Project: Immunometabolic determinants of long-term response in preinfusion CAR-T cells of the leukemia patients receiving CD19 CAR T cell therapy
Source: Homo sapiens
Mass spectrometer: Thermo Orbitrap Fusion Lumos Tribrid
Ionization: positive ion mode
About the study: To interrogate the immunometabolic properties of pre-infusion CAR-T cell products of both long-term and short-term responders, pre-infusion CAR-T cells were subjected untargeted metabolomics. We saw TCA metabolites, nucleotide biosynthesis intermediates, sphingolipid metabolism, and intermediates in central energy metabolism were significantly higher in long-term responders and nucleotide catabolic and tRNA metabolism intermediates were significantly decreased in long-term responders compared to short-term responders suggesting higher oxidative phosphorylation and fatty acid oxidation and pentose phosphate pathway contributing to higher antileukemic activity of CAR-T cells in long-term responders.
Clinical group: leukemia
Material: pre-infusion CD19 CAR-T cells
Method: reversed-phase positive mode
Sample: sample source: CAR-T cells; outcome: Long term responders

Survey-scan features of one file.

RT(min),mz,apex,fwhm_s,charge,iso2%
10.60,617.5137,3.5e5,3,-,-
10.60,913.7458,3.5e5,4,-,-
10.60,619.5295,3.3e5,5,-,-
10.60,1148.3246,3.3e5,4,1,-
10.60,1073.3080,3.2e5,8,-,-
10.60,1058.9151,3.1e5,4,1,-
10.60,1001.2865,3.1e5,12,-,-
10.60,551.5037,3.0e5,10,-,-
10.60,529.4983,2.9e5,5,-,-
10.60,706.3693,2.8e5,6,-,-
10.60,265.2527,2.7e5,7,-,-
10.60,782.3874,2.7e5,6,-,-
10.60,856.4054,2.7e5,6,-,-
10.60,746.5690,2.6e5,3,-,-
10.60,847.7749,2.5e5,6,-,-
10.60,1147.3252,2.5e5,4,-,-
10.60,605.5496,2.5e5,4,-,-
10.60,934.8066,2.4e5,11,1,-
10.60,923.8367,2.4e5,8,-,-
10.60,873.7554,2.3e5,16,-,-
10.60,898.7890,2.3e5,4,-,-
10.60,936.8218,2.3e5,3,-,-
10.60,864.7681,2.3e5,13,-,-
10.60,855.7407,2.2e5,6,-,-
10.60,928.4251,2.2e5,7,-,-
10.60,507.4775,2.1e5,4,-,-
10.60,929.4249,2.1e5,11,-,-
10.60,1210.8108,2.1e5,2,-,-
10.60,863.7701,2.0e5,20,-,-
10.60,854.2474,1.9e5,6,-,-
10.60,775.6037,1.9e5,7,-,-
10.60,269.1931,1.9e5,11,-,-
10.60,924.8276,1.9e5,4,-,-
10.60,805.5546,1.8e5,8,-,-
10.60,938.8008,1.7e5,13,-,-
10.60,768.5532,1.7e5,8,-,-
10.60,1102.9425,1.7e5,15,-,-
10.60,823.7572,1.7e5,3,-,-
10.60,446.1208,1.7e5,10,-,-
10.60,123.1168,1.6e5,37,-,-
10.60,614.6430,1.6e5,8,-,-
10.60,872.7716,1.6e5,7,-,-
10.60,547.5086,1.5e5,24,-,-
10.61,338.3419,1.1e6,7,1,-
10.62,137.0820,1.4e6,3,-,-
10.63,415.3420,1.2e6,4,1,-
10.63,341.3050,4.4e5,4,-,-
10.63,247.1668,1.8e5,17,-,-
10.63,283.1414,1.5e5,13,-,-
10.64,450.3791,4.3e5,3,-,-
10.64,384.3473,2.2e5,4,-,-
10.64,433.3523,1.8e5,3,-,-
10.65,148.0870,8.2e5,51,-,-
10.65,134.0712,8.1e5,27,-,-
10.65,152.0818,5.5e5,10,-,-
10.65,173.0821,3.7e5,13,-,-
10.65,160.0869,2.9e5,3,-,-
10.65,884.8184,2.3e5,18,-,-
10.65,204.0878,2.0e5,13,-,-
10.65,146.0713,1.9e5,14,-,-
10.65,612.1826,1.5e5,26,-,-
10.66,124.0524,4.6e5,67,-,-
10.66,197.1536,1.7e5,46,-,-
10.67,137.0820,1.3e6,4,-,-
10.70,423.3836,1.7e5,9,-,-
10.70,202.0882,1.7e5,5,-,-
10.70,226.1087,1.5e5,18,-,-
10.71,679.4474,1.6e5,7,-,-
10.73,694.5207,6.0e5,6,1,-
10.73,950.6344,3.0e5,2,-,-
10.73,268.2286,2.1e5,4,-,-
10.73,936.8207,1.8e5,6,-,-
10.73,522.5974,1.8e5,5,-,-
10.73,667.4792,1.8e5,3,-,-
10.73,1002.2850,1.5e5,15,-,-
10.74,966.6296,2.8e5,3,1,-
10.74,124.0923,2.3e5,7,-,-
10.74,645.4666,1.8e5,3,-,-
10.74,125.0945,1.7e5,15,-,-
10.75,695.0227,4.1e5,6,2,-
10.75,475.2974,2.4e5,11,-,-
10.75,943.7536,1.6e5,5,-,-
10.76,341.3051,3.4e5,4,-,-
10.76,623.4529,1.9e5,4,-,-
10.79,137.0821,1.2e6,13,-,-
10.79,601.4402,2.6e5,3,-,-
10.79,221.1512,1.6e5,4,-,-
10.81,579.4268,2.9e5,4,2,-
10.82,340.3574,2.0e5,4,-,-
10.83,557.4139,2.2e5,4,2,-
10.85,355.0701,1.3e6,6,1,14
10.85,694.3996,9.6e5,3,1,-
10.85,638.3372,7.2e5,3,1,-
10.85,925.2701,6.5e5,10,-,-
10.85,926.2685,6.4e5,10,-,-
10.85,445.1202,5.9e5,6,1,31
10.85,114.0912,4.5e5,78,-,-
10.85,223.0638,4.5e5,4,-,-
10.85,429.0888,4.4e5,6,1,-
10.85,1063.8707,3.7e5,3,-,-
10.85,679.3639,3.7e5,3,1,-
10.85,146.9804,3.7e5,9,-,-
10.85,643.2926,3.6e5,3,-,-
10.85,1019.8439,3.6e5,2,1,-
10.85,535.4003,3.2e5,3,2,-
10.85,664.3527,3.1e5,3,-,-
10.85,248.0590,3.1e5,6,-,-
10.85,928.2670,2.1e5,10,1,-
10.85,565.2481,1.6e5,4,-,-
10.86,366.3732,2.9e5,5,-,-
10.87,513.3869,1.8e5,3,2,-
10.89,924.2695,8.5e5,10,-,-
10.89,927.2683,4.2e5,10,-,-
10.89,895.7345,3.8e5,14,-,-
10.90,200.0931,8.8e5,4,-,-
10.90,121.0635,5.3e5,10,-,-
10.90,147.0666,4.3e5,4,-,-
10.90,950.6346,4.1e5,3,1,-
10.90,159.0664,3.7e5,5,-,-
10.90,955.5897,2.9e5,2,1,-
10.90,239.1040,2.0e5,4,-,-
10.91,352.3395,2.6e5,7,-,-
10.92,359.3158,6.3e5,4,1,-
10.92,747.5932,2.6e5,4,1,-
10.94,685.4358,1.1e6,4,1,12
10.94,341.3051,1.0e6,4,1,-
10.94,679.4489,1.5e5,4,-,-
10.94,416.3526,1.1e6,3,1,-
10.94,395.2770,4.4e5,3,-,-
10.94,124.0902,2.0e5,20,-,-
10.98,169.1083,1.0e6,2,-,-
10.98,231.1354,8.5e5,2,-,-
10.98,206.1400,7.9e5,2,-,-
10.98,179.1292,7.1e5,8,-,-
10.98,164.1181,7.1e5,8,-,-
10.98,139.0976,6.7e5,6,-,-
10.98,194.1401,6.0e5,2,-,-
10.98,125.1072,5.4e5,9,-,-
10.98,194.1037,4.7e5,2,-,-
10.98,180.1245,4.7e5,4,-,-
10.98,155.1291,4.6e5,5,-,-
10.98,114.1024,4.5e5,2,-,-
10.98,258.1462,4.4e5,2,-,-
10.98,270.1462,4.2e5,2,-,-
10.98,256.1305,4.0e5,7,-,-
10.98,184.1082,3.9e5,2,-,-
10.98,233.1511,3.6e5,4,-,-
10.98,183.1242,3.5e5,3,-,-
10.98,220.1557,3.3e5,2,-,-
10.98,168.1131,3.3e5,3,-,-
10.98,205.1196,3.2e5,2,-,-
10.98,234.1351,3.2e5,4,-,-
10.98,222.1350,3.1e5,3,-,-
10.98,272.1620,3.1e5,2,-,-
10.98,244.1307,3.1e5,2,-,-
10.98,311.1730,2.8e5,3,-,-
10.98,166.1086,2.8e5,4,-,-
10.98,211.1190,2.8e5,3,-,-
10.98,284.1618,2.7e5,3,-,-
10.98,260.1621,2.6e5,3,-,-
10.98,247.1668,2.5e5,7,-,-
10.98,205.1447,2.5e5,4,-,-
10.98,156.1131,2.5e5,5,-,-
10.98,208.1556,2.5e5,3,-,-
10.98,246.1463,2.4e5,3,-,-
10.98,274.1413,2.4e5,4,-,-
10.98,245.1147,2.3e5,12,-,-
10.98,259.1302,2.3e5,9,-,-
10.98,221.1512,2.2e5,4,-,-
10.98,297.1572,2.1e5,12,-,-
10.98,155.0927,2.0e5,8,-,-
10.98,283.1414,1.9e5,12,-,-
10.98,169.0971,1.8e5,5,-,-
10.98,233.1148,1.8e5,14,-,-
10.98,261.1460,1.7e5,8,-,-
10.98,191.1121,1.7e5,7,-,-
10.98,180.1132,1.6e5,19,-,-
10.98,269.1507,1.6e5,11,-,-
10.98,166.1168,1.6e5,20,-,-
10.98,323.1728,1.5e5,13,-,-
10.99,531.4080,7.0e5,5,1,-
10.99,723.5419,3.8e5,5,2,-
10.99,553.3903,3.0e5,6,1,-
10.99,666.4639,2.7e5,7,-,-
11.01,747.5226,2.1e5,7,-,-
11.01,720.5121,2.1e5,7,-,-
11.02,721.5077,1.3e6,6,1,-
11.02,706.4962,1.2e6,7,1,-
11.02,794.5315,3.9e5,8,-,-
11.02,284.2949,3.8e5,5,-,-
11.02,551.3288,2.3e5,7,1,-
11.02,744.5840,1.9e5,3,-,-
11.02,869.7191,1.5e5,16,-,-
11.03,310.3107,7.2e5,4,1,-
11.03,608.3947,3.7e5,7,1,-
11.03,1210.8113,2.4e5,4,1,-
11.05,607.3915,1.0e6,6,-,-
11.05,793.5280,5.8e5,7,-,-
11.05,708.5101,4.9e5,6,1,-
11.05,203.1038,4.2e5,14,-,-
11.05,700.5572,2.1e5,3,-,-
11.05,150.0855,2.0e5,22,-,-
11.05,748.5255,1.6e5,6,-,-
11.05,495.2661,1.5e5,7,-,-
11.06,178.2854,6.5e5,2,-,-
11.06,202.0883,1.6e5,7,-,-
11.07,144.9822,6.7e5,67,-,-
11.11,242.1149,4.4e5,2,-,-
11.11,195.0877,3.8e5,19,-,-
11.11,158.0712,1.9e5,15,-,-
11.12,115.1228,1.1e6,23,-,-
11.12,132.1382,6.8e5,3,-,-
11.12,186.2217,6.3e5,24,-,-
11.12,486.4524,3.1e5,3,-,-
11.12,329.1572,2.2e5,7,-,-
11.12,612.5042,1.6e5,3,-,-
11.12,934.6398,7.0e5,3,1,-
11.12,915.7609,4.7e5,16,-,-
11.12,139.0740,4.7e5,5,-,-
11.12,881.7547,3.8e5,19,-,-
11.12,914.7493,2.5e5,23,-,-
11.12,905.7550,2.1e5,7,-,-
11.12,853.7250,1.8e5,14,-,-
11.13,178.2848,5.1e5,3,-,-
11.13,336.3262,1.9e5,4,-,-
11.14,383.3309,1.5e5,5,-,-
11.16,120.0556,5.5e5,8,-,-
11.16,135.0790,4.5e5,8,-,-
11.16,160.0743,3.0e5,9,-,-
11.16,125.0840,3.0e5,7,-,-
11.16,125.0945,1.8e5,7,-,-
11.17,165.0770,5.5e5,26,-,-
11.17,214.1087,4.2e5,8,-,-
11.17,879.7408,3.9e5,21,-,-
11.17,882.7615,1.8e5,34,-,-
11.17,174.0900,1.6e5,8,-,-
11.18,149.0234,1.0e6,3,-,-
11.18,135.0916,1.8e5,15,-,-
11.20,752.5620,2.8e5,10,1,-
11.21,998.2882,7.4e5,16,1,86
11.21,916.7647,2.5e5,16,-,-
11.21,473.3179,2.1e5,3,-,-
11.25,753.0642,2.0e5,8,-,-
11.25,686.2023,1.7e5,12,-,-
11.25,685.2039,2.0e5,12,-,-
11.29,142.0611,2.3e5,18,-,-
11.29,158.0712,1.6e5,6,-,-
11.31,975.8192,5.0e5,11,-,-
11.31,917.7752,1.6e5,18,-,-
11.32,178.2847,8.6e5,3,-,-
11.32,139.0740,5.5e5,2,-,-
11.32,183.0878,4.5e5,5,-,-
11.32,149.0949,3.5e5,3,-,-
11.32,125.0839,3.2e5,5,-,-
11.32,124.0816,1.9e5,4,-,-
11.32,124.0929,1.5e5,6,-,-
11.33,137.0821,1.1e6,6,-,-
11.33,850.2509,5.8e5,33,-,-
11.33,913.7458,4.3e5,27,-,-
11.33,976.8229,2.8e5,9,1,-
11.33,853.2493,2.6e5,9,1,-
11.33,941.7764,2.4e5,11,1,-
11.33,1149.3231,2.2e5,12,1,-
11.33,758.2218,1.9e5,14,1,-
11.33,911.8086,1.8e5,10,-,-
11.33,930.7811,1.6e5,4,-,-
11.33,1076.3050,1.5e5,5,-,-
11.34,855.4076,2.6e5,14,-,-
11.34,898.7519,1.6e5,30,-,-
11.40,483.4053,3.3e5,5,-,-
11.40,166.1167,1.5e5,18,-,-
11.41,232.1193,1.7e5,25,-,-
11.41,186.0774,1.7e5,21,-,-
11.41,239.1041,1.6e5,11,-,-
11.42,199.0976,1.5e5,28,-,-
11.44,137.0821,1.1e6,7,-,-
11.44,486.4524,3.8e5,2,-,-
11.44,112.0504,3.5e5,5,-,-
11.44,124.0913,2.7e5,12,-,-
11.44,160.0868,2.5e5,27,-,-
11.44,284.2948,1.5e5,6,-,-
11.46,152.1182,4.2e5,16,-,-
11.46,125.1072,4.0e5,7,-,-
11.46,119.0603,2.5e5,17,-,-
11.47,179.1292,4.8e5,7,-,-
11.47,140.1181,4.3e5,8,-,-
11.47,155.1291,2.3e5,6,-,-
11.47,181.1449,1.9e5,14,-,-
11.47,174.1026,1.7e5,18,-,-
11.47,114.1025,1.6e5,7,-,-
11.47,194.0924,1.6e5,10,-,-
11.47,169.1447,1.6e5,5,-,-
11.48,228.1244,2.3e5,19,-,-
11.50,401.3416,7.8e5,3,1,-
11.50,454.4259,1.8e5,3,-,-
11.51,886.7547,1.1e6,7,-,-
11.51,931.7931,5.6e5,3,1,-
11.51,575.5037,4.8e5,6,-,-
11.51,970.8635,4.6e5,3,-,-
11.51,780.3875,4.3e5,18,1,57
11.51,897.7495,4.2e5,3,-,-
11.51,854.4065,3.8e5,5,-,-
11.51,1074.3040,3.3e5,10,1,-
11.51,159.0665,3.1e5,9,-,-
11.51,769.5488,2.7e5,4,2,-
11.51,1073.3079,2.6e5,4,-,-
11.51,781.5831,2.5e5,5,2,-
11.51,880.7473,2.4e5,4,-,-
11.51,1148.3238,2.4e5,4,1,60
11.51,747.5342,2.4e5,2,2,-
11.51,896.7392,2.4e5,3,-,-
11.51,939.7608,2.2e5,3,-,-
11.51,909.7933,1.6e5,3,-,-
11.52,165.9828,2.4e5,3,-,-
11.54,725.5208,2.6e5,5,2,-
11.56,121.0635,5.0e5,14,-,-
11.56,125.0945,2.1e5,17,-,-
11.56,174.0900,1.7e5,20,-,-
11.57,178.2822,6.9e5,4,-,-
11.57,703.5078,5.2e5,3,2,-
11.57,202.0887,2.7e5,2,-,-
11.57,261.1460,1.7e5,7,-,-
11.57,150.0913,1.6e5,3,-,-
11.57,202.2110,1.6e5,3,-,-
11.58,124.0920,2.2e5,9,-,-
11.59,681.4938,4.6e5,4,2,-
11.61,176.0931,1.4e6,9,-,-
11.61,175.0978,1.2e6,26,-,-
11.61,486.4524,8.2e5,2,-,-
11.61,203.1039,6.1e5,9,-,-
11.61,659.4818,5.8e5,4,2,-
11.61,139.0977,4.8e5,8,-,-
11.61,123.0665,4.3e5,4,-,-
11.61,429.0889,4.3e5,6,-,-
11.61,371.1013,4.2e5,8,-,-
11.61,242.1150,4.0e5,3,-,-
11.61,256.1306,3.9e5,6,-,-
11.61,174.0772,3.8e5,14,-,-
11.61,193.1084,3.7e5,22,-,-
11.61,258.1462,3.6e5,4,-,-
11.61,484.4370,3.5e5,2,-,-
11.61,187.0979,3.3e5,25,-,-
11.61,245.1510,3.2e5,6,-,-
11.61,270.1462,3.2e5,7,-,-
11.61,268.1306,3.2e5,8,-,-
11.61,233.1511,2.9e5,5,-,-
11.61,1019.8454,2.5e5,8,-,-
11.61,272.1618,2.3e5,6,-,-
11.61,212.2373,2.3e5,3,-,-
11.61,203.1290,2.3e5,6,-,-
11.61,282.1461,2.3e5,9,-,-
11.61,257.1509,2.3e5,9,-,-
11.61,1194.8150,2.3e5,4,1,-
11.61,297.1572,2.2e5,15,-,-
11.61,158.0712,2.2e5,3,-,-
11.61,284.2405,2.1e5,10,-,-
11.61,205.1196,2.0e5,9,-,-
11.61,205.1083,1.9e5,16,-,-
11.61,254.1148,1.9e5,10,-,-
11.61,181.1449,1.8e5,3,-,-
11.61,233.1148,1.8e5,3,-,-
11.61,1063.8712,1.8e5,12,1,-
11.61,283.1414,1.8e5,5,-,-
11.61,309.1572,1.8e5,20,-,-
11.61,259.1667,1.7e5,9,-,-
11.61,166.1338,1.6e5,8,-,-
11.61,247.1304,1.6e5,26,-,-
11.61,222.1351,1.6e5,8,-,-
11.61,127.1059,1.6e5,10,-,-
11.61,205.1447,1.6e5,4,-,-
11.61,139.1058,1.5e5,12,-,-
11.62,248.0590,1.6e5,5,-,-
11.62,355.0700,6.9e5,7,1,17
11.62,637.4686,5.6e5,5,2,-
11.62,169.1083,4.0e5,3,-,-
11.62,445.1203,3.7e5,6,1,-
11.62,166.1086,1.8e5,7,-,-
11.63,430.0895,1.7e5,7,-,-
11.65,615.4555,5.8e5,4,2,-
11.66,120.0556,5.4e5,18,-,-
11.66,139.0741,4.0e5,10,-,-
11.66,178.2825,3.9e5,5,-,-
11.67,593.4424,6.2e5,4,2,-
11.68,107.0603,4.4e5,23,-,-
11.68,244.2456,1.6e5,7,-,-
11.71,571.4295,6.0e5,4,2,-
11.72,217.1196,1.3e6,6,-,-
11.72,218.1036,2.6e5,15,-,-
11.73,137.0821,1.2e6,5,-,-
11.73,200.0931,7.7e5,7,-,-
11.73,549.4164,7.1e5,5,2,-
11.73,115.0501,5.2e5,14,-,-
11.73,173.0821,4.2e5,23,-,-
11.73,135.0790,3.8e5,7,-,-
11.73,108.0555,3.5e5,22,-,-
11.73,147.0666,3.3e5,7,-,-
11.73,177.0771,3.1e5,7,-,-
11.73,227.1041,2.5e5,27,-,-
11.73,146.0713,2.1e5,23,-,-
11.73,204.0879,2.1e5,6,-,-
